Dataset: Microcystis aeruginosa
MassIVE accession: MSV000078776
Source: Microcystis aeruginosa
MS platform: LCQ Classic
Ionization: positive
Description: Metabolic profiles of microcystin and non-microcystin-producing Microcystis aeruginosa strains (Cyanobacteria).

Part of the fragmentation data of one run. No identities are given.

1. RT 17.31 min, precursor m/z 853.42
peak_mz <- c(761.2170, 696.2095, 740.1085, 741.1506, 762.2445, 697.2225, 560.1132, 518.1138, 695.2383, 825.1133, 575.2314, 678.2273, 677.1812, 836.2391, 586.0703, 759.1689, 733.2455, 446.9476)
rel_int <- c(1.00, 0.63, 0.46, 0.25, 0.25, 0.22, 0.15, 0.11, 0.09, 0.09, 0.09, 0.08, 0.07, 0.06, 0.06, 0.05, 0.05, 0.04)

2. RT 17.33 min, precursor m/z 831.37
peak_mz <- c(535.0256, 813.2059, 653.0730, 803.2134, 724.9469, 562.9955, 739.0459, 629.0608, 617.0608, 668.9736, 510.0417, 785.2275, 704.9424, 681.1000, 759.0505, 260.8879, 767.3086, 693.1228)
rel_int <- c(1.00, 0.87, 0.66, 0.58, 0.49, 0.40, 0.30, 0.29, 0.24, 0.24, 0.21, 0.20, 0.18, 0.17, 0.16, 0.15, 0.15, 0.14)

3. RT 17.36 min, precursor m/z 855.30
peak_mz <- c(762.2344, 763.2335, 697.0970, 761.2615, 742.1663, 698.2146, 741.2308, 836.1954, 576.0636, 760.0977, 678.2571, 696.1328, 561.9285, 837.1439, 679.2142, 827.1112, 517.9187)
rel_int <- c(1.00, 0.63, 0.21, 0.19, 0.19, 0.14, 0.13, 0.09, 0.07, 0.07, 0.07, 0.06, 0.06, 0.06, 0.05, 0.05, 0.05)

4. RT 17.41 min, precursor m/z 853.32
peak_mz <- c(761.2465, 696.2170, 740.1271, 697.2595, 741.1431, 762.2756, 518.0321, 560.1156, 825.2102, 575.1174, 835.1864, 759.1501, 695.1714, 586.0481, 760.6335, 678.0685)
rel_int <- c(1.00, 0.74, 0.49, 0.26, 0.20, 0.20, 0.14, 0.13, 0.11, 0.08, 0.07, 0.07, 0.06, 0.05, 0.05, 0.04)

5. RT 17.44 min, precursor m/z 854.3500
peak_mz <- c(761.2306, 762.1766, 697.2241, 696.1721, 698.1571, 741.0682, 740.0658, 559.9680, 763.2000, 742.2196, 852.4855, 835.2631, 575.2802, 836.0913, 518.0906, 515.1605, 825.0505)
rel_int <- c(1.00, 0.52, 0.17, 0.17, 0.16, 0.16, 0.16, 0.13, 0.12, 0.12, 0.09, 0.08, 0.07, 0.06, 0.05, 0.05, 0.04)

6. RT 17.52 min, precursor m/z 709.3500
peak_mz <- c(595.9686, 552.0670, 597.0110, 553.0948, 517.9958)
rel_int <- c(1.00, 0.73, 0.22, 0.13, 0.05)

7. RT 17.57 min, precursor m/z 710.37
peak_mz <- c(597.0653, 553.0609, 596.1278, 554.0192, 597.9199, 552.0222, 404.7539, 405.9067, 586.1433, 510.0714, 680.8279, 664.1619, 562.0164, 491.4832, 587.9126, 560.2129)
rel_int <- c(1.00, 0.63, 0.55, 0.41, 0.28, 0.21, 0.14, 0.10, 0.10, 0.08, 0.08, 0.07, 0.06, 0.05, 0.05, 0.04)

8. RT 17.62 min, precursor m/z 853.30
peak_mz <- c(761.2393, 740.1720, 762.2334, 697.1055, 696.1936, 825.4072, 741.0764, 517.8241, 759.1968, 560.0129, 639.9055, 768.0878, 717.2461, 585.9021, 667.0566, 405.3862, 518.6699, 491.8311)
rel_int <- c(1.00, 0.60, 0.44, 0.38, 0.37, 0.20, 0.17, 0.15, 0.10, 0.10, 0.09, 0.08, 0.08, 0.07, 0.07, 0.07, 0.06, 0.06)

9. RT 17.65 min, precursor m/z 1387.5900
peak_mz <- c(1295.3809, 1230.0083, 1231.2817, 1296.4011, 850.0111, 1073.7048, 823.2013, 1186.9944, 693.3098, 1360.7229, 1275.4395, 1033.1777, 476.0456, 888.0834, 1072.4854, 446.6921, 560.8274, 1165.3518)
rel_int <- c(1.00, 0.93, 0.55, 0.50, 0.21, 0.18, 0.16, 0.15, 0.13, 0.13, 0.11, 0.11, 0.09, 0.09, 0.09, 0.09, 0.09, 0.09)

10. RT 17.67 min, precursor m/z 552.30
peak_mz <- c(459.0522, 334.8857, 416.0301, 460.1901, 415.0976, 533.3315, 216.1481, 359.2386, 168.1451, 209.1774, 456.0667, 284.2921, 202.9575, 308.1213, 368.0510, 255.0365, 159.1919, 425.3176)
rel_int <- c(1.00, 0.47, 0.35, 0.35, 0.33, 0.24, 0.23, 0.19, 0.18, 0.16, 0.16, 0.15, 0.15, 0.14, 0.13, 0.13, 0.13, 0.12)

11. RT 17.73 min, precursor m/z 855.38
peak_mz <- c(762.2186, 763.2668, 761.1841, 741.1509, 742.1549, 698.0742, 697.2061, 576.0651, 559.9059, 561.1177, 836.3292, 699.1301, 826.3317, 733.5967, 577.1224, 562.0457, 837.3531, 586.9095)
rel_int <- c(1.00, 0.49, 0.21, 0.20, 0.18, 0.17, 0.15, 0.11, 0.10, 0.10, 0.10, 0.09, 0.07, 0.07, 0.06, 0.06, 0.05, 0.05)

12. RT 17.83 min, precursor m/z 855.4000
peak_mz <- c(762.1863, 763.1567, 698.1897, 742.1527, 761.2273, 697.2078, 743.1270, 561.0964, 837.3300, 699.0984, 679.1576, 560.2014, 764.1305, 520.1068, 668.8423, 740.9519, 562.0540)
rel_int <- c(1.00, 0.45, 0.33, 0.24, 0.24, 0.18, 0.18, 0.14, 0.12, 0.10, 0.07, 0.07, 0.06, 0.06, 0.06, 0.06, 0.04)

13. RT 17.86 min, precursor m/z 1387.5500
peak_mz <- c(1295.3564, 1296.3887, 1231.1196, 1274.3074, 1230.0894, 893.2743, 1187.1011, 1275.2510, 1188.2891, 1255.9392, 1130.6653, 1281.2505, 1185.0254, 878.3979, 835.4673, 677.6190, 1303.6003, 556.8396)
rel_int <- c(1.00, 0.53, 0.47, 0.45, 0.44, 0.36, 0.21, 0.19, 0.18, 0.15, 0.14, 0.13, 0.13, 0.13, 0.11, 0.11, 0.10, 0.10)

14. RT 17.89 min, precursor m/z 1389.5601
peak_mz <- c(1233.3545, 1297.4556, 735.3217, 1232.1133, 578.1948, 1146.2710, 1023.4823, 1296.3149, 894.1656, 733.8665, 1276.3196, 1214.3281, 1231.3511, 1273.1929, 1010.7502, 572.9562, 1202.7017, 1282.7229)
rel_int <- c(1.00, 1.00, 0.47, 0.45, 0.39, 0.37, 0.35, 0.34, 0.33, 0.32, 0.28, 0.26, 0.26, 0.25, 0.23, 0.21, 0.21, 0.21)

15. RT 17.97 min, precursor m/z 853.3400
peak_mz <- c(761.2028, 696.2473, 740.1545, 762.2664, 697.2327, 741.1991, 825.2803, 575.1979, 518.1382, 560.1687, 677.3027, 678.2830, 835.1777, 759.2725, 695.2679, 586.1782, 836.2405)
rel_int <- c(1.00, 0.65, 0.45, 0.28, 0.21, 0.17, 0.11, 0.10, 0.10, 0.10, 0.07, 0.07, 0.06, 0.05, 0.05, 0.05, 0.04)

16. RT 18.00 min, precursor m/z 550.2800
peak_mz <- c(458.0631, 202.9572, 535.1018, 400.3768, 294.8696, 373.3561, 268.8412, 352.1697, 480.9954, 308.9562, 532.3665, 255.0316, 412.2579, 345.0728, 250.9598, 374.2418, 376.2120, 427.0807)
rel_int <- c(1.00, 0.24, 0.17, 0.16, 0.12, 0.08, 0.08, 0.07, 0.07, 0.07, 0.07, 0.07, 0.06, 0.06, 0.06, 0.06, 0.06, 0.05)

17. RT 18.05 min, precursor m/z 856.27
peak_mz <- c(763.1884, 764.2203, 762.2880, 698.1409, 699.0818, 837.2372, 562.1213, 743.0564, 742.1339, 828.2836, 697.2234, 403.2319, 761.2819, 577.1385)
rel_int <- c(1.00, 0.41, 0.17, 0.15, 0.13, 0.12, 0.11, 0.09, 0.08, 0.07, 0.06, 0.05, 0.04, 0.04)

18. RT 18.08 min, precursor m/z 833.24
peak_mz <- c(814.1086, 804.1139, 535.9705, 563.7965, 726.3025, 815.1985, 535.0054, 786.1719, 805.1881, 654.1998, 682.1270, 562.8671, 786.9696, 725.4666, 722.0750, 830.4595, 537.4706, 681.1313)
rel_int <- c(1.00, 0.93, 0.65, 0.63, 0.52, 0.50, 0.44, 0.39, 0.37, 0.37, 0.33, 0.33, 0.28, 0.26, 0.26, 0.24, 0.22, 0.21)

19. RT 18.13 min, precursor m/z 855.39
peak_mz <- c(762.1921, 763.1808, 761.1549, 742.0900, 561.0696, 741.1663, 698.1102, 836.3470, 697.1980, 696.1145, 562.1104, 743.1779, 764.1791, 576.0787, 679.2723)
rel_int <- c(1.00, 0.77, 0.26, 0.21, 0.14, 0.11, 0.11, 0.09, 0.08, 0.08, 0.07, 0.07, 0.05, 0.05, 0.05)

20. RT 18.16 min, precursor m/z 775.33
peak_mz <- c(662.0697, 618.1077, 663.1194, 619.2001, 586.0214, 637.8209, 515.3481)
rel_int <- c(1.00, 0.73, 0.32, 0.20, 0.11, 0.08, 0.05)

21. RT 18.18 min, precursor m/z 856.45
peak_mz <- c(762.9552, 764.0627, 698.9670, 743.3878, 697.6166, 695.6033, 742.0542, 838.1611, 577.1069, 773.1439, 774.7903, 700.4895, 795.1425, 761.4391, 837.3572, 724.0140, 560.7681, 519.7075)
rel_int <- c(1.00, 0.36, 0.27, 0.23, 0.15, 0.14, 0.14, 0.11, 0.11, 0.10, 0.10, 0.10, 0.09, 0.08, 0.08, 0.08, 0.07, 0.07)

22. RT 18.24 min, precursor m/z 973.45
peak_mz <- c(881.2061, 882.3053, 861.1854, 817.2699, 816.2736, 560.0344, 837.4471, 446.8081, 677.5872, 860.0625, 751.6780, 717.2866, 678.2576, 815.3416, 560.8188, 404.9711, 387.7811, 895.2462)
rel_int <- c(1.00, 0.86, 0.39, 0.32, 0.25, 0.22, 0.20, 0.15, 0.13, 0.11, 0.10, 0.09, 0.09, 0.08, 0.08, 0.08, 0.07, 0.07)

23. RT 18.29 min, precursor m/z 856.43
peak_mz <- c(763.7390, 703.9941, 764.3755, 698.2344, 374.9724, 682.2858, 550.3752, 743.0344, 771.4415, 765.1201, 828.0548, 520.1522, 650.0420, 576.4148, 629.1409, 669.0525, 563.1272, 698.8490)
rel_int <- c(1.00, 0.94, 0.79, 0.66, 0.65, 0.57, 0.49, 0.48, 0.47, 0.44, 0.42, 0.37, 0.36, 0.29, 0.26, 0.26, 0.24, 0.22)

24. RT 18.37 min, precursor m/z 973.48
peak_mz <- c(882.2078, 881.4832, 815.2008, 559.7531, 880.8243, 860.3911, 861.3157, 867.3270, 817.1198, 518.2773, 677.3241, 447.0674, 818.2686, 576.3541, 717.4019, 533.0564, 768.7200, 627.2596)
rel_int <- c(1.00, 0.52, 0.36, 0.28, 0.28, 0.25, 0.23, 0.20, 0.19, 0.14, 0.14, 0.14, 0.13, 0.12, 0.12, 0.11, 0.10, 0.07)

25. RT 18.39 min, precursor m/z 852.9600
peak_mz <- c(761.1454, 740.0769, 696.2224, 695.5981, 575.0802, 825.3649, 677.0889, 770.1046, 733.0789, 835.1422, 404.9296, 518.0972, 559.9364, 652.9165, 586.1189, 461.7347, 584.9020, 747.1112)
rel_int <- c(1.00, 0.57, 0.53, 0.17, 0.11, 0.11, 0.08, 0.08, 0.08, 0.08, 0.07, 0.07, 0.07, 0.06, 0.06, 0.06, 0.05, 0.05)

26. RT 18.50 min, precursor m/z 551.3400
peak_mz <- c(458.0634, 459.0291, 250.9782, 275.1533, 536.2461, 345.1895, 202.8881, 308.8497, 256.1343, 173.0296, 290.7758, 374.1664, 412.9380, 243.1826, 387.2349, 338.2008, 532.9774, 345.9202)
rel_int <- c(1.00, 0.69, 0.08, 0.08, 0.07, 0.07, 0.07, 0.06, 0.06, 0.06, 0.06, 0.06, 0.06, 0.05, 0.05, 0.05, 0.05, 0.05)

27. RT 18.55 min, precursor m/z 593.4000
peak_mz <- c(533.1628, 534.1458, 565.2406)
rel_int <- c(1.00, 0.40, 0.05)

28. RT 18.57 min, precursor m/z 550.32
peak_mz <- c(458.0812, 253.9356, 233.1887, 517.3894, 385.8140, 535.1724, 345.1448, 310.8177, 399.1703, 291.3253, 331.3440, 255.0687, 267.0978)
rel_int <- c(1.00, 0.10, 0.09, 0.07, 0.06, 0.05, 0.05, 0.05, 0.05, 0.05, 0.05, 0.04, 0.04)

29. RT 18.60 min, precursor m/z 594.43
peak_mz <- c(534.1284, 535.2274, 562.1299, 575.9485, 431.8843, 456.7336, 564.9264, 475.4023, 566.1323)
rel_int <- c(1.00, 0.38, 0.24, 0.19, 0.18, 0.12, 0.09, 0.09, 0.08)

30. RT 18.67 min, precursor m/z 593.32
peak_mz <- c(533.1472, 534.1484, 561.1909, 575.2129, 515.1443, 520.1587)
rel_int <- c(1.00, 0.23, 0.14, 0.05, 0.05, 0.05)

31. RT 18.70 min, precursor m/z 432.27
peak_mz <- c(414.0214, 311.3442, 209.0422, 171.0646, 281.8476, 185.0631, 307.1545, 131.1154, 228.8048, 284.7917, 339.9969, 279.2191, 398.7921, 403.1584, 315.0018, 305.0814, 260.8696, 321.1699)
rel_int <- c(1.00, 0.39, 0.23, 0.23, 0.22, 0.21, 0.21, 0.14, 0.13, 0.12, 0.12, 0.11, 0.09, 0.08, 0.08, 0.08, 0.07, 0.07)

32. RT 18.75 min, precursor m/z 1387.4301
peak_mz <- c(1230.3047, 1295.3301, 1231.3162, 1273.9353, 1296.4126, 1186.9434, 1073.3704, 1275.1592, 1212.2437, 835.1948, 677.9321, 1256.1863, 1229.4998, 1074.3950, 1281.4136, 429.9189, 1359.5352, 499.1111)
rel_int <- c(1.00, 0.83, 0.36, 0.23, 0.13, 0.11, 0.10, 0.09, 0.08, 0.08, 0.08, 0.07, 0.07, 0.07, 0.07, 0.06, 0.06, 0.06)

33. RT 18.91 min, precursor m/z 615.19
peak_mz <- c(538.9763, 597.1102, 467.9992, 543.2646)
rel_int <- c(1.00, 0.18, 0.16, 0.14)

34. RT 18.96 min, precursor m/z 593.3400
peak_mz <- c(533.1738, 534.1151)
rel_int <- c(1.00, 0.09)

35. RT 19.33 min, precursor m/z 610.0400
peak_mz <- c(354.7930, 321.3843)
rel_int <- c(1.00, 0.06)

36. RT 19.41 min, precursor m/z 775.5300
peak_mz <- c(497.1810, 519.2201)
rel_int <- c(1.00, 0.17)

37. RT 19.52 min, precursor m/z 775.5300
peak_mz <- c(497.2099, 519.1112, 475.0218)
rel_int <- c(1.00, 0.14, 0.05)

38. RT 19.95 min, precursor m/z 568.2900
peak_mz <- c(475.9274, 536.0767, 443.9152, 550.9011, 195.0110, 378.3055, 268.7885, 211.0258, 397.8486, 283.7147, 318.8896, 495.0310, 409.6620, 313.2487, 221.2343, 414.9931, 345.0787, 287.0306)
rel_int <- c(1.00, 0.57, 0.34, 0.29, 0.09, 0.09, 0.08, 0.08, 0.08, 0.08, 0.07, 0.07, 0.07, 0.07, 0.06, 0.06, 0.05, 0.05)

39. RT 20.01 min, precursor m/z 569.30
peak_mz <- c(475.9507, 535.9751, 444.0851, 550.9690, 536.9749, 345.8567, 445.0372, 195.1139, 223.1164, 295.1419, 177.1537, 238.8693, 351.8171, 247.1287, 279.8628, 552.0327, 237.0280, 239.8816)
rel_int <- c(1.00, 0.50, 0.26, 0.24, 0.18, 0.17, 0.14, 0.12, 0.09, 0.07, 0.07, 0.06, 0.06, 0.06, 0.06, 0.06, 0.05, 0.05)

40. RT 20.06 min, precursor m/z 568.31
peak_mz <- c(475.7599, 444.0436, 536.1621, 551.1436, 293.9380, 497.1727, 267.1934, 294.9709, 199.0036, 292.8821, 386.3522, 345.1941, 402.1105, 489.2731, 225.1537, 177.2202, 206.9424, 222.7944)
rel_int <- c(1.00, 0.58, 0.58, 0.18, 0.16, 0.16, 0.13, 0.13, 0.11, 0.11, 0.11, 0.10, 0.10, 0.09, 0.09, 0.09, 0.08, 0.08)

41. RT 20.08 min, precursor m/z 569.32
peak_mz <- c(475.9963, 536.1621, 443.9824, 476.9446, 550.9712, 537.1138, 388.2698, 445.1076, 187.8380, 242.9594, 456.0992, 269.8009, 386.9816, 526.0444, 399.2411, 261.0832, 415.0890, 428.8286)
rel_int <- c(1.00, 0.57, 0.27, 0.20, 0.17, 0.15, 0.09, 0.09, 0.08, 0.07, 0.07, 0.06, 0.05, 0.05, 0.05, 0.05, 0.05, 0.05)

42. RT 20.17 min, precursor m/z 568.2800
peak_mz <- c(476.0221, 444.0676, 536.1636, 535.4414, 177.1914, 358.0679, 385.8978, 432.2079, 206.8966, 225.0429, 378.1331, 239.0019, 554.2769, 326.7650, 237.1131, 321.9282, 429.1526, 294.8829)
rel_int <- c(1.00, 0.31, 0.30, 0.23, 0.17, 0.14, 0.14, 0.10, 0.10, 0.09, 0.09, 0.09, 0.09, 0.08, 0.08, 0.07, 0.07, 0.07)

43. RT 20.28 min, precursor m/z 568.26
peak_mz <- c(444.1456, 475.9330, 323.9628, 536.3674, 474.8313, 550.9995, 253.0343, 532.3127, 535.7083, 295.2109, 320.9951, 187.0634, 318.9006, 279.9802, 181.0638, 390.0708, 223.2243, 345.0240)
rel_int <- c(1.00, 0.93, 0.41, 0.39, 0.28, 0.27, 0.23, 0.22, 0.21, 0.20, 0.17, 0.17, 0.16, 0.14, 0.14, 0.14, 0.13, 0.13)

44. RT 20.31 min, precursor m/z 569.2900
peak_mz <- c(475.9570, 443.9807, 536.1060, 295.0205, 551.1025, 536.8594, 196.0370, 476.9763, 247.8661, 250.8646, 372.2505, 409.8330, 176.8426, 317.1552, 188.7867, 383.4597, 210.8943, 183.0932)
rel_int <- c(1.00, 0.41, 0.39, 0.22, 0.19, 0.16, 0.12, 0.11, 0.11, 0.10, 0.10, 0.08, 0.08, 0.08, 0.08, 0.08, 0.08, 0.07)

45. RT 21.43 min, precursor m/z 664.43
peak_mz <- c(608.0076, 551.9921, 550.9546, 495.8151, 607.0896)
rel_int <- c(1.00, 0.49, 0.22, 0.08, 0.08)

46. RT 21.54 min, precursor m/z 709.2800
peak_mz <- c(664.0977, 608.0809, 663.2297, 606.9818, 707.7034)
rel_int <- c(1.00, 0.26, 0.17, 0.15, 0.04)

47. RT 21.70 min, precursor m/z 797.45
peak_mz <- c(519.1882, 520.2339)
rel_int <- c(1.00, 0.07)

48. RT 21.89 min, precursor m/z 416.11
peak_mz <- c(265.8430, 268.0012, 401.0987, 317.1221, 211.0540, 253.9901, 279.1068, 246.9631, 281.0808, 319.9291, 161.1752, 309.0819, 262.1656, 253.1516, 266.8206, 207.8174, 195.0229, 223.0438)
rel_int <- c(1.00, 0.93, 0.79, 0.78, 0.70, 0.61, 0.54, 0.53, 0.46, 0.45, 0.44, 0.36, 0.33, 0.30, 0.30, 0.29, 0.27, 0.24)

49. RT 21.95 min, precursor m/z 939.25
peak_mz <- c(879.1691, 880.2056, 627.8982, 601.0505, 659.9224, 628.9551, 602.1599, 660.8860, 554.9996, 594.2466, 852.0760, 595.9596)
rel_int <- c(1.00, 0.66, 0.55, 0.53, 0.44, 0.31, 0.26, 0.20, 0.11, 0.10, 0.05, 0.04)

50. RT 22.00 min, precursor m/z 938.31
peak_mz <- c(879.1398, 601.0854, 627.8464, 659.8689, 555.0009, 594.8690, 594.0427, 878.4607)
rel_int <- c(1.00, 0.75, 0.56, 0.53, 0.23, 0.11, 0.09, 0.06)

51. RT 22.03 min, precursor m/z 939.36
peak_mz <- c(879.1591, 601.1509, 880.1536, 627.8506, 659.9158, 628.9050, 660.9536, 602.0913, 555.0867, 594.4319, 595.1199, 556.1033, 574.1365)
rel_int <- c(1.00, 0.53, 0.50, 0.48, 0.47, 0.26, 0.22, 0.18, 0.10, 0.07, 0.06, 0.05, 0.04)

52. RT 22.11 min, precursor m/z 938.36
peak_mz <- c(879.0850, 601.0703, 659.8311, 627.8217, 554.9294, 594.7389, 600.4298, 552.0820)
rel_int <- c(1.00, 0.82, 0.66, 0.49, 0.11, 0.06, 0.05, 0.04)

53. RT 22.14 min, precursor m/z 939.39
peak_mz <- c(879.1384, 659.8757, 601.1172, 880.1309, 627.8853, 660.9088, 602.1456, 628.9082, 852.0680, 595.0721, 555.0708, 594.0393)
rel_int <- c(1.00, 0.92, 0.77, 0.59, 0.55, 0.41, 0.35, 0.33, 0.14, 0.12, 0.09, 0.04)

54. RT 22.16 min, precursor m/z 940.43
peak_mz <- c(880.1270, 660.8833, 602.0874, 881.1541, 628.9243, 661.9243, 659.9365, 603.1272, 629.8027, 601.0608, 907.0781, 628.2380, 627.5732, 574.0642, 852.0570, 632.5311, 557.0151, 822.1635)
rel_int <- c(1.00, 0.87, 0.57, 0.36, 0.34, 0.32, 0.30, 0.21, 0.21, 0.16, 0.13, 0.07, 0.07, 0.07, 0.07, 0.06, 0.05, 0.05)

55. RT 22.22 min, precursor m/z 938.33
peak_mz <- c(601.0682, 879.1523, 659.8552, 627.8069, 555.0493, 878.5172, 525.2778, 594.0822)
rel_int <- c(1.00, 0.94, 0.70, 0.31, 0.11, 0.11, 0.05, 0.05)

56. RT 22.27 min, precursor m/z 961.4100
peak_mz <- c(681.8828, 650.9945, 622.9471, 682.9833, 643.2600, 801.3928, 694.9651, 618.7601, 695.6968, 720.6431, 580.2988, 722.0078, 649.6997, 885.1831)
rel_int <- c(1.00, 0.86, 0.75, 0.22, 0.16, 0.14, 0.12, 0.10, 0.09, 0.08, 0.07, 0.05, 0.04, 0.04)

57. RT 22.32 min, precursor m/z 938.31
peak_mz <- c(601.1062, 879.0273, 659.9166, 627.8864, 594.1893, 555.3159)
rel_int <- c(1.00, 0.60, 0.54, 0.31, 0.07, 0.05)

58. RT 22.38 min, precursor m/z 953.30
peak_mz <- c(675.0308, 643.5044, 673.9786, 812.0044, 642.8883, 937.0283, 935.4470, 543.7698)
rel_int <- c(1.00, 0.14, 0.12, 0.11, 0.11, 0.08, 0.06, 0.05)

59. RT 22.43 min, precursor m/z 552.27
peak_mz <- c(460.1473, 195.1833, 398.1780, 470.2914, 459.1225, 368.1852, 534.0818, 188.8110, 262.8810, 184.8984)
rel_int <- c(1.00, 0.12, 0.10, 0.08, 0.08, 0.07, 0.06, 0.06, 0.04, 0.04)

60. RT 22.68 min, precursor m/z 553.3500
peak_mz <- c(460.0690, 461.0499, 274.8423, 263.1913, 265.0670, 387.1533, 537.3987, 307.0989, 342.9213, 396.1077, 171.0364, 189.1078, 439.2421, 433.4313, 173.1351, 360.9901)
rel_int <- c(1.00, 0.79, 0.13, 0.08, 0.07, 0.06, 0.06, 0.05, 0.05, 0.05, 0.05, 0.05, 0.05, 0.05, 0.04, 0.04)

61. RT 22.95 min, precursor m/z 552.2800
peak_mz <- c(460.0857, 444.0602, 458.9330, 323.1735, 158.0363, 537.1011, 280.9218, 208.7574, 272.0298, 210.7823, 354.0232, 202.9897, 327.0305, 318.1014, 496.4637, 202.1455)
rel_int <- c(1.00, 0.18, 0.10, 0.10, 0.09, 0.09, 0.07, 0.07, 0.06, 0.06, 0.06, 0.05, 0.05, 0.05, 0.04, 0.04)

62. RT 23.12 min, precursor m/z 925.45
peak_mz <- c(645.8909, 646.8508, 542.9591, 516.0671, 602.0282, 627.7854, 647.6433, 544.3235, 881.1560, 923.5294, 821.2559, 653.9600, 562.1058, 591.4124, 528.9307, 586.4224, 558.2266, 629.3285)
rel_int <- c(1.00, 0.43, 0.25, 0.24, 0.22, 0.21, 0.16, 0.15, 0.14, 0.13, 0.11, 0.09, 0.09, 0.09, 0.09, 0.07, 0.07, 0.06)

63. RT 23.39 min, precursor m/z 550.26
peak_mz <- c(458.0544, 535.1711, 255.0399, 469.9650, 202.8908, 413.0272, 443.0229)
rel_int <- c(1.00, 0.12, 0.11, 0.06, 0.05, 0.04, 0.04)

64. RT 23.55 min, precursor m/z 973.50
peak_mz <- c(881.2941, 882.2346, 860.1322, 861.0940, 817.3849, 816.3547, 560.1111, 730.1996, 573.7383, 677.6736, 867.3374, 895.4874, 571.8511, 836.0995, 492.1898, 560.9672, 335.7365, 612.9679)
rel_int <- c(1.00, 0.37, 0.30, 0.29, 0.18, 0.17, 0.16, 0.15, 0.15, 0.11, 0.10, 0.09, 0.09, 0.09, 0.08, 0.07, 0.07, 0.07)

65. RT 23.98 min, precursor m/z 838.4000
peak_mz <- c(702.4451, 566.5005, 634.3262, 498.3888, 770.3684, 429.9357)
rel_int <- c(1.00, 0.82, 0.71, 0.33, 0.21, 0.05)

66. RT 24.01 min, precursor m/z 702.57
peak_mz <- c(566.4231, 498.5920, 634.3514)
rel_int <- c(1.00, 0.44, 0.33)

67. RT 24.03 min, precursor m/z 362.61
peak_mz <- c(186.1151, 266.9446, 148.1743, 316.8219, 224.7977)
rel_int <- c(1.00, 0.45, 0.40, 0.28, 0.23)

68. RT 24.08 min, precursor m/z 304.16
peak_mz <- c(212.0306, 91.0012)
rel_int <- c(1.00, 0.31)

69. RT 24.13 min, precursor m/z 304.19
peak_mz <- c(212.0748, 91.0337)
rel_int <- c(1.00, 0.26)

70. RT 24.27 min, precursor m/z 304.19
peak_mz <- c(212.0956, 91.0049)
rel_int <- c(1.00, 0.43)

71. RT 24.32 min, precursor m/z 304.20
peak_mz <- c(212.1130, 90.9152, 213.1206, 94.8741)
rel_int <- c(1.00, 0.11, 0.06, 0.04)
